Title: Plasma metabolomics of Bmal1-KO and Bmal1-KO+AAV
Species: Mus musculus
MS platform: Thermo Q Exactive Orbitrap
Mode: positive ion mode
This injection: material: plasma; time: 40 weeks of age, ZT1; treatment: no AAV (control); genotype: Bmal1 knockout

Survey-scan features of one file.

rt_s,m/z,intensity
106,130.016,1.4e5
108,155.031,2.0e5
108,102.970,1.7e5
109,118.050,1.0e5
109,176.164,9.5e4
109,172.977,1.1e5
110,236.058,1.9e5
110,156.042,5.5e5
110,143.996,2.8e5
110,148.018,1.5e5
110,158.117,1.3e5
111,172.096,2.8e5
111,146.117,2.3e5
112,162.076,4.9e5
112,257.146,1.9e5
112,144.065,1.7e5
112,184.058,1.6e5
112,171.992,1.2e5
112,122.019,1.0e5
112,172.040,8.6e5
112,120.024,3.6e5
112,195.115,9.8e4
112,100.076,4.5e5
112,120.065,1.8e5
113,113.964,7.5e5
113,139.963,4.6e5
113,186.980,3.0e5
113,163.965,2.9e5
113,140.961,2.7e5
113,157.974,2.5e5
113,145.954,2.4e5
113,200.972,2.0e5
113,118.942,1.8e5
113,140.995,1.8e5
113,131.974,1.2e5
113,131.930,1.2e5
113,160.964,1.0e5
113,172.956,9.5e4
113,128.951,3.0e5
114,148.096,2.2e5
